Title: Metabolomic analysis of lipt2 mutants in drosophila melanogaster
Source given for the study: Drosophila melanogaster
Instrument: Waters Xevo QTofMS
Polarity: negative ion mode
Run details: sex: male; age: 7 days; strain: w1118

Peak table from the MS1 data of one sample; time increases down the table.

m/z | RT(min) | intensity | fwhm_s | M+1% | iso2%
132.948 | 1.07 | 9.7e1 | 6 | - | -
72.944 | 1.07 | 4.3e1 | 5 | - | -
134.944 | 1.07 | 4.1e1 | 5 | - | -
294.157 | 1.08 | 1.9e1 | 6 | - | -
70.947 | 1.09 | 5.5e1 | 5 | - | -
200.100 | 1.09 | 3.5e1 | 3 | - | -
217.006 | 1.10 | 3.4e1 | 4 | - | -
259.024 | 1.15 | 2.2e2 | 11 | - | -
455.081 | 1.15 | 3.5e1 | 3 | - | -
387.077 | 1.16 | 4.4e1 | 6 | - | -
217.002 | 1.16 | 4.1e1 | 6 | - | -
175.023 | 1.16 | 2.8e1 | 7 | - | -
135.031 | 1.16 | 2.4e1 | 6 | - | -
111.007 | 1.17 | 3.7e1 | 8 | - | -
270.987 | 1.17 | 2.7e1 | 5 | - | -
99.009 | 1.19 | 1.1e2 | 8 | - | -
142.996 | 1.20 | 2.7e1 | 6 | - | -
226.997 | 1.21 | 6.6e2 | 8 | - | -
228.996 | 1.21 | 2.3e2 | 8 | - | -
173.009 | 1.21 | 1.5e2 | 10 | - | -
191.020 | 1.21 | 8.6e1 | 8 | - | -
208.986 | 1.21 | 7.5e1 | 6 | - | -
143.002 | 1.21 | 2.6e1 | 4 | - | -
112.988 | 1.22 | 4.6e1 | 8 | - | -
445.052 | 1.23 | 3.7e1 | 6 | - | -
286.069 | 1.24 | 1.8e1 | 5 | - | -
272.947 | 1.27 | 8.6e1 | 3 | - | -
126.999 | 1.27 | 2.8e1 | 4 | - | -
202.991 | 1.27 | 2.5e1 | 17 | - | -
80.918 | 1.28 | 7.8e1 | 4 | - | -
78.920 | 1.28 | 6.6e1 | 4 | - | -
291.996 | 1.28 | 3.2e1 | 3 | - | -
431.042 | 1.28 | 1.6e1 | 5 | - | -
119.035 | 1.29 | 2.9e1 | 34 | - | -
171.007 | 1.30 | 5.7e2 | 5 | - | -
193.036 | 1.30 | 5.4e2 | 4 | 8 | -
78.959 | 1.30 | 4.0e1 | 5 | - | -
103.004 | 1.31 | 1.1e2 | 4 | - | -
365.049 | 1.31 | 4.1e1 | 6 | - | -
156.992 | 1.37 | 4.5e1 | 11 | - | -
